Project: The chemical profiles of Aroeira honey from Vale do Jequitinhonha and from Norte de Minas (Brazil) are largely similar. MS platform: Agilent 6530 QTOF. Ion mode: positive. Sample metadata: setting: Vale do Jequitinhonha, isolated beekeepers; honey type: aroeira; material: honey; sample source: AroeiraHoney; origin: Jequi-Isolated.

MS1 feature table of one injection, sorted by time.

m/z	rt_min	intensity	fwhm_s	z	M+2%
216.119	8.73	9.5e2	5	-	-
261.045	8.74	9.6e2	10	-	-
271.110	8.75	1.8e3	4	-	-
149.060	8.75	1.6e3	11	-	-
116.932	8.75	1.3e3	22	-	-
373.183	8.75	1.2e3	5	-	-
211.087	8.75	2.0e3	5	-	-
122.053	8.75	9.3e2	13	-	-
141.958	8.76	1.7e3	4	-	-
391.286	8.76	1.5e3	19	-	-
111.046	8.76	1.1e3	5	-	-
363.115	8.76	9.5e2	8	-	-
127.040	8.76	9.3e2	19	-	-
174.992	8.76	8.9e2	6	-	-
263.139	8.77	2.1e3	8	-	-
279.159	8.77	1.3e3	9	-	-
347.083	8.77	1.2e3	13	-	-
140.958	8.77	1.1e3	6	-	-
389.176	8.77	1.1e3	4	-	-
166.961	8.77	9.1e2	15	-	-
499.144	8.78	3.6e3	4	1	-
155.155	8.78	3.0e3	16	-	-
376.101	8.78	1.6e3	5	-	-
266.129	8.79	3.3e3	4	-	-
152.902	8.79	1.3e3	9	-	-
152.981	8.79	1.1e3	17	-	-
194.120	8.79	1.1e3	12	-	-
252.125	8.79	1.0e3	5	-	-
318.122	8.79	9.1e2	5	-	-
345.043	8.80	1.2e3	14	-	-
303.147	8.80	1.0e3	7	-	-
134.943	8.80	9.3e2	10	-	-
244.942	8.81	2.2e3	34	-	-
222.148	8.81	1.2e3	7	-	-
223.098	8.81	9.3e2	5	-	-
123.117	8.82	1.7e3	4	-	-
151.111	8.82	1.4e3	7	-	-
169.124	8.82	1.3e3	4	-	-
376.198	8.83	1.1e3	5	-	-
164.121	8.83	1.1e3	3	-	-
209.116	8.84	1.9e3	6	-	-
219.112	8.84	1.3e3	4	-	-
265.023	8.84	1.3e3	17	-	-
399.126	8.84	9.3e2	16	-	-
105.071	8.85	1.2e3	18	-	-
425.148	8.85	1.1e3	3	-	-
211.147	8.85	9.6e2	6	-	-
118.981	8.86	2.5e3	6	-	-
393.299	8.86	1.7e3	6	1	-
119.050	8.86	1.2e3	6	-	-
431.069	8.86	1.1e3	5	-	-
290.161	8.86	1.1e3	6	-	-
222.152	8.86	9.9e2	6	-	-
943.993	8.86	9.7e2	27	-	-
441.298	8.86	9.2e2	7	-	-
309.125	8.86	9.1e2	6	-	-
300.980	8.86	2.5e3	4	-	-
315.157	8.86	1.8e3	20	-	-
225.109	8.86	1.5e3	11	-	-
225.035	8.86	1.3e3	9	-	-
307.151	8.86	1.2e3	5	-	-
147.984	8.86	1.2e3	7	-	-
235.143	8.86	9.5e2	5	-	-
170.031	8.87	2.7e3	4	-	-
585.129	8.87	2.7e3	3	-	-
184.029	8.87	2.6e3	4	-	-
238.980	8.87	2.5e3	4	-	-
329.173	8.87	2.1e3	21	-	-
159.042	8.87	1.5e3	6	-	-
425.053	8.87	1.5e3	3	-	-
223.002	8.87	1.4e3	5	-	-
156.034	8.87	1.4e3	3	-	-
455.152	8.87	1.3e3	5	-	-
201.126	8.87	1.1e3	7	-	-
567.116	8.87	9.1e2	3	-	-
135.044	8.88	2.7e3	7	-	-
236.985	8.88	2.5e3	4	-	-
208.992	8.88	2.3e3	6	-	-
253.030	8.88	1.7e3	6	-	-
254.952	8.88	1.6e3	7	-	-
363.112	8.88	1.2e3	9	-	-
131.165	8.88	1.0e3	3	-	-
153.136	8.88	9.4e2	4	-	-
264.980	8.89	1.7e3	6	-	-
373.183	8.89	1.6e3	6	-	-
305.156	8.89	1.5e3	15	-	-
137.965	8.89	1.3e3	8	-	-
347.086	8.89	1.2e3	4	-	-
207.030	8.89	1.0e3	11	-	-
414.168	8.89	1.0e3	6	-	-
146.000	8.89	9.8e2	5	-	-
105.039	8.90	1.1e3	3	-	-
441.805	8.90	1.0e3	8	-	-
233.135	8.90	1.0e3	12	-	-
107.049	8.90	1.0e3	9	-	-
287.112	8.91	1.1e3	3	-	-
170.070	8.91	1.0e3	6	-	-
285.124	8.91	2.4e3	4	-	-
143.072	8.91	1.6e3	4	-	-
513.158	8.91	9.8e2	5	-	-
160.084	8.91	9.0e2	3	-	-
121.030	8.92	2.7e3	32	-	-
245.134	8.92	1.8e3	3	-	-
116.072	8.92	1.0e3	6	-	-
281.104	8.92	1.0e3	5	-	-
130.065	8.93	2.8e3	4	-	-
267.122	8.93	2.3e3	3	-	-
217.103	8.93	1.2e3	5	-	-
343.129	8.93	1.2e3	3	-	-
126.967	8.94	9.7e2	20	-	-
255.269	8.94	9.1e2	22	-	-
293.101	8.95	2.1e3	4	-	-
261.131	8.95	1.3e3	6	-	-
365.157	8.95	1.2e3	3	-	-
167.036	8.95	9.9e2	4	-	-
279.157	8.95	8.9e2	6	-	-
299.101	8.96	2.0e3	5	-	-
327.201	8.96	1.9e3	6	-	-
265.027	8.96	9.2e2	3	-	-
327.204	8.96	2.4e3	5	1	-
243.942	8.96	9.0e2	19	-	-
128.050	8.97	2.4e3	6	-	-
344.227	8.97	1.4e3	4	-	-
117.058	8.98	3.4e3	5	-	-
122.971	8.98	1.0e3	5	-	-
324.133	8.98	9.8e2	7	-	-
135.117	9.00	3.2e3	4	-	-
153.130	9.00	2.8e3	6	-	-
107.085	9.00	2.1e3	4	-	-
384.156	9.00	1.6e3	7	-	-
104.051	9.00	1.4e3	7	-	-
124.964	9.00	9.9e2	4	-	-
303.105	9.01	1.8e3	6	-	-
257.129	9.01	1.3e3	4	-	-
140.960	9.01	9.5e2	11	-	-
223.065	9.01	9.0e2	7	-	-
170.996	9.01	8.8e2	9	-	-
195.156	9.02	1.7e3	4	-	-
287.109	9.02	1.2e3	9	-	-
259.118	9.02	9.2e2	8	-	-
239.128	9.02	3.2e3	4	-	-
221.117	9.02	1.7e3	4	-	-
158.153	9.02	1.1e3	4	-	-
122.967	9.02	9.6e2	4	-	-
127.040	9.03	1.6e3	5	-	-
245.137	9.04	2.7e3	10	-	-
141.957	9.04	1.1e3	5	-	-
207.033	9.04	9.6e2	21	-	-
100.957	9.05	2.0e3	56	-	-
161.095	9.05	1.0e3	7	-	-
133.100	9.05	8.9e2	4	-	-
363.164	9.06	2.9e3	4	-	-
241.944	9.06	2.3e3	48	-	-
263.142	9.06	1.5e3	7	-	-
149.058	9.06	1.4e3	5	-	-
299.067	9.06	1.2e3	8	-	-
299.104	9.07	1.9e3	7	-	-
263.138	9.07	1.8e3	4	-	-
279.160	9.07	1.3e3	26	-	-
217.107	9.07	9.9e2	5	-	-
234.148	9.07	9.6e2	15	-	-
244.944	9.07	1.5e3	14	-	-
284.105	9.07	1.4e3	5	-	-
161.062	9.07	1.4e3	9	-	-
275.149	9.08	2.9e3	5	-	-
134.944	9.08	8.8e2	8	-	-
275.146	9.09	2.2e3	5	-	-
267.119	9.09	1.5e3	6	-	-
441.801	9.09	1.5e3	9	1	-
215.125	9.09	1.5e3	7	-	-
127.074	9.09	1.3e3	12	-	-
261.042	9.09	1.0e3	8	-	-
285.123	9.10	1.9e3	6	-	-
167.107	9.10	1.3e3	4	-	-
195.093	9.10	1.1e3	2	-	-
122.053	9.10	1.0e3	2	-	-
141.004	9.10	9.1e2	12	-	-
347.085	9.11	1.5e3	21	-	-
265.024	9.11	1.1e3	22	-	-
129.103	9.12	1.8e3	14	-	-
149.096	9.12	1.2e3	9	-	-
335.099	9.12	1.0e3	5	-	-
167.034	9.12	1.0e3	13	-	-
273.182	9.12	1.0e3	6	-	-
267.062	9.12	9.2e2	4	-	-
216.125	9.13	9.5e2	16	-	-
256.058	9.13	9.3e2	4	-	-
136.111	9.13	9.0e2	7	-	-
372.159	9.13	1.1e3	8	-	-
130.196	9.13	1.0e3	4	-	-
175.087	9.14	1.2e3	7	-	-
216.982	9.14	1.1e3	6	-	-
313.123	9.14	8.9e2	28	-	-
310.129	9.14	8.9e2	3	-	-
455.153	9.15	2.4e3	4	-	-
121.029	9.15	2.2e3	16	-	-
309.126	9.15	2.1e3	3	-	-
305.154	9.15	1.6e3	5	-	-
149.058	9.15	1.5e3	6	-	-
188.072	9.15	1.2e3	5	-	-
